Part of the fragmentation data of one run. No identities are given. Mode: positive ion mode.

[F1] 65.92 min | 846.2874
```text
369.1202[42],
355.0695[46],
313.1126[27],
299.0606[156],
295.1020[127],
281.0501[111],
239.0940[220],
227.0209[10],
225.0421[309],
221.0836[414],
209.0101[14],
207.0312[26],
186.0774[18],
185.0764[98],
184.0727[1000],
167.0548[57],
149.0444[222],
147.0650[16],
124.9993[26]
```

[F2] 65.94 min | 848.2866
```text
371.1193[51],
369.1219[70],
355.0684[95],
301.0580[156],
300.0608[141],
299.0611[388],
297.1001[109],
296.1023[97],
295.1027[224],
283.0475[80],
282.0511[92],
281.0506[264],
241.0907[110],
240.0948[137],
239.0944[653],
227.0380[193],
226.0421[199],
225.0424[845],
223.0802[224],
222.0842[204],
221.0838[1000],
207.0309[76],
185.0766[89],
184.0729[878],
167.0549[183],
151.0413[80],
149.0445[646],
147.0651[63]
```

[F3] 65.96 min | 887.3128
```text
870.8408[70],
869.8998[701],
868.9224[1000],
855.8948[78],
851.9111[125],
851.1688[54],
844.9045[64],
843.8877[72],
842.9647[83],
840.9801[77],
829.8597[84],
828.8492[164],
827.9023[245],
827.1271[208],
824.9999[65],
813.8424[87],
801.7562[50],
800.6838[76],
799.7764[59],
755.9984[50],
630.6763[54],
615.7100[57],
613.6448[50],
603.6553[53],
589.5953[50],
577.7260[54],
307.2209[155],
184.0486[76]
```

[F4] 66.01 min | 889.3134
```text
873.0411[120],
871.9718[1000],
870.8748[933],
857.9419[86],
856.9872[194],
854.0310[175],
852.9174[65],
845.8994[96],
844.1246[64],
831.8015[267],
830.8710[372],
829.8595[412],
829.1078[348],
815.0802[77],
814.2031[78],
801.9209[95],
771.9094[71],
760.0013[70],
703.7394[67],
634.8015[80],
621.7206[60],
618.7937[63],
615.7104[81],
604.6349[84],
579.7171[76],
560.8114[72],
552.6817[63],
532.5972[66]
```

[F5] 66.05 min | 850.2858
```text
763.4586[26],
666.6139[20],
357.0674[20],
320.3285[21],
301.0574[74],
300.0591[42],
299.0600[72],
297.1002[34],
296.1022[31],
295.1033[53],
283.0486[45],
282.0502[43],
281.0500[58],
241.0905[83],
240.0949[55],
239.0939[156],
227.0385[122],
226.0423[74],
225.0420[194],
223.0797[129],
222.0835[95],
221.0833[236],
185.0762[46],
184.0726[1000],
167.0543[41],
151.0413[68],
150.0435[39],
149.0443[190]
```

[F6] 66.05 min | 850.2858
```text
833.4308[614],
832.7885[487],
831.8108[337],
791.7319[425],
790.6895[381],
763.6094[205],
576.6583[157],
575.7003[177],
373.0964[244],
372.1122[585],
371.1575[1000],
370.1265[457],
369.1351[506],
299.1380[165],
298.0896[254],
297.1065[708],
296.0726[528],
295.0948[695],
283.1560[241],
282.2155[186],
281.0497[230],
223.0618[603],
222.0495[493],
221.0701[789],
208.9630[230],
207.9815[207],
207.0068[306],
184.0477[395]
```

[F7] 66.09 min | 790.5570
```text
773.8170[19],
772.7981[83],
771.7806[48],
747.5627[36],
732.8811[10],
730.7302[12],
649.6238[66],
606.5482[22],
605.5935[1000],
186.0736[10],
185.0210[42],
184.0263[282]
```

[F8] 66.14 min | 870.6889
```text
854.0155[26],
852.8877[320],
851.9298[113],
842.9768[15],
838.7651[20],
837.7968[14],
835.7635[16],
834.8834[26],
827.6920[92],
826.5565[33],
825.0138[17],
812.8167[55],
811.8119[110],
810.7808[57],
809.9192[13],
796.9526[17],
785.5409[23],
757.8260[35],
729.7300[66],
685.6846[94],
614.5696[33],
613.6471[30],
612.6772[14],
608.6293[17],
606.4139[31],
588.6238[16],
476.5024[25],
183.9990[1000]
```

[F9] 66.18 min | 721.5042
```text
704.7430[412],
703.7948[1000],
702.7958[879],
689.7426[63],
688.8190[71],
686.7648[124],
685.8665[90],
684.8378[59],
675.9290[64],
674.8420[82],
665.6445[73],
663.8267[164],
662.7662[146],
661.7826[121],
660.7616[85],
648.8364[64],
647.8470[56],
621.8534[58],
620.8220[123],
606.6885[59],
595.5247[80],
591.8541[69],
590.9052[149],
580.6025[109],
579.6599[93],
397.3379[376],
396.7037[81],
184.0950[941]
```

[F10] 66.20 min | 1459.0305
```text
1442.5936[652],
1441.5603[1000],
1440.6221[691],
1425.3834[208],
1424.2094[327],
1416.4354[407],
1415.2112[346],
1401.5770[232],
1399.2551[213],
1389.3059[208],
1381.4883[228],
1343.1003[261],
1331.8607[353],
1297.0636[229],
1167.1293[244],
1130.8687[219],
885.5762[452],
884.5289[208],
883.7631[222],
880.9724[357],
871.5276[222],
867.6622[410],
865.3361[386],
857.7157[607],
854.6608[472],
782.7389[243],
729.7192[254],
637.6595[306]
```

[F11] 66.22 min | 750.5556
```text
732.6740[15],
714.5170[12],
690.7417[22],
626.5790[23],
622.2862[15],
548.0630[16],
522.5732[14],
473.1625[13],
387.2878[90],
364.2639[25],
361.2745[22],
296.3343[16],
291.9156[14],
281.9205[12],
259.7526[14],
235.8839[12],
186.0772[131],
185.0764[252],
184.0727[1000],
182.8267[13],
146.9818[17],
133.0993[17],
124.9994[20],
123.1164[30],
121.1008[17],
111.1159[18],
97.1013[16],
95.0852[31]
```

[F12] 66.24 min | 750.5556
```text
733.7595[382],
732.7477[1000],
731.9104[354],
718.9312[66],
715.7402[144],
714.7891[60],
707.7539[70],
705.7959[52],
694.6854[129],
692.8291[105],
691.7264[61],
690.8115[169],
676.8553[65],
674.8260[49],
652.6509[48],
626.7027[242],
609.5842[189],
565.5932[61],
493.5740[56],
392.3498[317],
390.2565[530],
387.3040[403],
365.2149[124],
364.2534[819],
361.2885[198],
359.3198[82],
184.9826[98],
184.0370[360]
```

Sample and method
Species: Homo sapiens
Instrument: LTQ Orbitrap Velos
Study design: Lipidomics of primary human lung fibroblasts infected with recombinant MERS coronavirus (icMERS-CoV) or mock-infected, sampled over a 0 to 48 h time course. The design aims to capture host lipid responses to infection.
Treatment: mock infection (control)
Material: primary lung fibroblasts
Method: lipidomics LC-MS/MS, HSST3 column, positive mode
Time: 24 h
Title: Primary human fibroblasts Lipidome response to an icMERS coronavirus (GNPS)
